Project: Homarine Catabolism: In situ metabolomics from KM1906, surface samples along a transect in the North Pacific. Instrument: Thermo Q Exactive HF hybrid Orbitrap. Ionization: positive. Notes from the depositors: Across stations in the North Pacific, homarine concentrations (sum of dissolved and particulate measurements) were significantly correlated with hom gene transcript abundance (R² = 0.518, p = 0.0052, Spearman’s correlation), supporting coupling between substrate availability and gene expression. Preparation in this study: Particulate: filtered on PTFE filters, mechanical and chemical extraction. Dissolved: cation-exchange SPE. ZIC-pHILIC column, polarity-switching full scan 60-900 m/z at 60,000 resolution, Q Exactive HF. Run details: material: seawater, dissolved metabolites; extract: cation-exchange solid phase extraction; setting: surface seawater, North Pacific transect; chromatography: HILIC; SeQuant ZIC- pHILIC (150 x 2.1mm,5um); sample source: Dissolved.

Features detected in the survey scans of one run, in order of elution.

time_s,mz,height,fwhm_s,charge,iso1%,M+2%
445,178.986,4.3e4,406,-,-,-
445,91.051,3.5e4,30,-,-,-
445,105.070,2.5e4,9,-,-,-
446,193.095,4.3e4,26,-,-,-
446,239.064,4.2e4,26,-,-,-
446,175.071,3.9e4,25,-,-,-
446,63.064,3.4e4,19,-,-,-
446,107.967,3.1e4,66,-,-,-
447,120.093,6.3e4,22,-,-,-
447,151.050,3.4e4,8,-,-,-
447,182.153,3.3e4,16,-,-,-
447,198.185,3.1e4,29,-,-,-
447,304.248,1.9e4,6,-,-,-
447,243.207,1.9e4,4,-,-,-
448,329.280,4.9e4,55,-,-,-
448,158.081,3.2e4,32,-,-,-
448,99.092,2.7e4,19,-,-,-
448,116.127,2.5e4,33,-,-,-
448,174.055,5.8e4,16,-,-,-
448,86.097,4.8e4,55,-,-,-
448,112.087,4.4e4,7,-,-,-
448,118.420,3.8e4,11,-,-,-
448,164.136,3.5e4,20,-,-,-
448,140.143,3.4e4,9,-,-,-
449,191.045,3.8e4,21,-,-,-
449,436.342,3.7e4,49,-,-,-
450,126.104,5.1e4,12,-,-,-
450,174.113,3.3e4,19,-,-,-
450,288.290,2.8e4,9,-,-,-
450,162.984,2.4e4,19,-,-,-
450,151.096,2.2e4,18,-,-,-
451,105.043,4.9e4,22,-,-,-
451,98.090,3.2e4,19,-,-,-
451,109.076,2.7e4,35,-,-,-
451,129.102,1.9e4,12,-,-,-
452,218.970,4.7e4,20,-,-,-
452,191.139,4.4e4,19,-,-,-
452,117.754,4.3e4,18,-,-,-
452,156.150,3.7e4,31,-,-,-
452,67.042,3.0e4,27,-,-,-
452,138.066,3.0e4,28,-,-,-
452,147.080,2.8e4,75,-,-,-
452,202.180,2.7e4,26,-,-,-
453,335.978,4.5e4,39,-,-,-
453,96.056,4.3e4,18,-,-,-
453,316.188,3.3e4,23,-,-,-
453,286.212,2.7e4,17,-,-,-
453,212.165,2.3e4,6,-,-,-
453,71.050,2.2e4,29,-,-,-
453,188.032,2.0e4,49,-,-,-
454,105.045,5.1e4,19,-,-,-
454,315.301,3.4e4,42,-,-,-
455,111.044,6.6e4,25,-,-,-
455,369.135,3.1e4,25,-,-,-
455,110.060,2.1e4,124,-,-,-
455,234.918,1.8e4,32,-,-,-
455,230.065,1.8e4,10,-,-,-
456,193.095,3.3e4,12,-,-,-
456,251.223,3.2e4,34,-,-,-
456,157.097,2.9e4,35,-,-,-
456,125.096,2.9e4,12,-,-,-
456,82.066,2.8e4,5,-,-,-
456,109.040,2.6e4,21,-,-,-
456,226.211,2.3e4,7,-,-,-
456,131.162,2.2e4,15,-,-,-
456,85.051,2.2e4,32,-,-,-
456,708.512,2.1e4,51,-,-,-
456,262.144,2.1e4,8,-,-,-
456,313.176,1.9e4,9,-,-,-
457,151.112,2.4e4,7,-,-,-
458,145.097,2.0e4,29,-,-,-
458,162.076,1.9e4,16,-,-,-
459,73.077,5.8e4,206,-,-,-
459,141.037,3.3e4,18,-,-,-
459,77.039,2.9e4,17,-,-,-
459,227.279,2.3e4,6,-,-,-
459,142.004,2.0e4,9,-,-,-
459,198.128,2.0e4,21,-,-,-
460,256.059,2.6e4,33,-,-,-
460,170.154,1.8e4,11,-,-,-
460,97.051,1.5e4,8,-,-,-
460,128.071,8.8e4,22,-,-,-
460,199.084,6.6e4,23,-,-,-
460,100.051,4.1e4,25,-,-,-
460,240.918,2.4e4,30,-,-,-
460,193.134,2.3e4,39,-,-,-
460,66.035,2.2e4,102,-,-,-
460,479.865,2.0e4,15,-,-,-
460,95.019,1.9e4,11,-,-,-
460,128.143,1.9e4,6,-,-,-
460,228.123,1.8e4,12,-,-,-
460,243.207,1.8e4,18,-,-,-
460,126.053,1.8e4,49,-,-,-
460,180.065,1.8e4,23,-,-,-
460,113.060,1.5e4,6,-,-,-
461,112.040,7.8e4,20,-,-,-
461,141.034,3.0e4,28,-,-,-
461,182.081,2.1e4,20,-,-,-
461,105.068,1.6e4,11,-,-,-
461,180.981,1.6e4,5,-,-,-
462,128.107,2.3e4,162,-,-,-
462,168.946,2.2e4,40,-,-,-
462,289.248,2.0e4,36,-,-,-
462,227.283,1.9e4,17,-,-,-
462,126.128,1.7e4,28,-,-,-
463,127.050,7.1e4,23,-,-,-
463,243.055,1.9e4,42,-,-,-
463,273.253,1.5e4,5,-,-,-
464,135.055,6.0e4,20,-,-,-
464,154.086,1.9e4,13,-,-,-
464,144.081,1.7e4,8,-,-,-
464,425.266,1.7e4,10,-,-,-
465,123.055,4.9e4,25,-,-,-
465,137.046,2.6e4,22,-,-,-
465,80.948,2.0e4,25,-,-,-
465,160.097,2.0e4,35,-,-,-
465,180.102,1.7e4,18,-,-,-
466,230.098,2.3e4,14,-,-,-
467,222.950,1.9e4,8,-,-,-
467,343.154,1.8e4,39,-,-,-
467,129.077,1.6e4,12,-,-,-
468,680.480,2.3e4,39,-,-,-
468,113.046,1.7e4,26,-,-,-
468,198.149,1.6e4,30,-,-,-
469,360.180,2.3e4,81,-,-,-
469,285.200,2.2e4,43,-,-,-
469,295.058,2.0e4,17,-,-,-
469,153.066,1.9e4,15,-,-,-
469,73.065,1.8e4,32,-,-,-
469,227.200,1.7e4,27,-,-,-
469,239.065,1.6e4,8,-,-,-
470,416.847,2.2e4,29,-,-,-
470,397.916,2.0e4,34,-,-,-
470,112.112,1.7e4,19,-,-,-
470,210.930,1.6e4,12,-,-,-
471,208.181,1.9e4,25,-,-,-
471,98.090,1.8e4,7,-,-,-
471,252.080,1.6e4,17,-,-,-
472,252.123,1.7e4,15,-,-,-
473,136.022,8.3e4,78,-,-,-
473,138.136,4.9e4,21,-,-,-
473,300.885,2.9e4,35,-,-,-
473,445.165,2.4e4,6,-,-,-
473,378.862,1.9e4,30,-,-,-
473,150.091,1.5e4,10,-,-,-
473,93.138,4.3e4,25,-,-,-
473,86.035,2.0e4,18,-,-,-
473,473.897,1.7e4,18,-,-,-
473,248.186,1.6e4,8,-,-,-
473,356.280,1.6e4,21,-,-,-
474,174.124,2.3e4,21,-,-,-
474,148.039,1.9e4,52,-,-,-
474,313.176,1.9e4,14,-,-,-
474,218.045,1.8e4,18,-,-,-
474,133.105,1.7e4,16,-,-,-
474,160.181,1.6e4,7,-,-,-
475,142.080,4.8e4,13,-,-,-
475,98.090,2.1e4,9,-,-,-
475,168.158,2.1e4,79,-,-,-
475,115.087,1.8e4,32,-,-,-
476,332.186,2.3e4,17,-,-,-
476,228.123,1.7e4,18,-,-,-
478,161.092,2.2e4,27,-,-,-
478,140.082,2.1e4,55,-,-,-
478,396.395,1.7e4,48,-,-,-
479,102.067,1.8e4,12,-,-,-
479,144.066,1.7e4,23,-,-,-
479,126.091,1.7e4,29,-,-,-
479,183.149,1.6e4,22,-,-,-
479,164.971,1.6e4,25,-,-,-
479,122.071,1.5e4,22,-,-,-
480,200.071,2.7e4,21,-,-,-
480,208.061,2.0e4,17,-,-,-
480,130.065,1.6e4,27,-,-,-
481,191.053,3.9e4,20,-,-,-
481,182.092,2.7e4,21,-,-,-
481,191.164,2.3e4,128,-,-,-
481,352.909,2.2e4,40,-,-,-
481,211.097,1.5e4,9,-,-,-
482,109.065,1.8e4,26,-,-,-
482,144.102,1.6e4,27,-,-,-
484,324.217,1.7e4,35,-,-,-
485,154.050,4.3e4,22,-,-,-
485,141.983,2.0e4,28,-,-,-
485,176.128,1.9e4,16,-,-,-
485,456.883,1.8e4,18,-,-,-
485,82.066,1.8e4,13,-,-,-
485,212.165,1.6e4,38,-,-,-
485,475.298,1.5e4,15,-,-,-
486,256.165,2.9e4,60,-,-,-
486,155.154,2.1e4,34,-,-,-
486,159.076,2.1e4,16,-,-,-
486,116.053,1.6e4,24,-,-,-
486,158.137,1.5e4,8,-,-,-
487,164.053,2.9e4,18,-,-,-
487,167.922,2.7e4,20,-,-,-
487,207.049,2.5e4,15,-,-,-
487,131.045,2.2e4,20,-,-,-
487,283.071,1.8e4,17,-,-,-
487,165.924,3.0e4,20,-,-,-
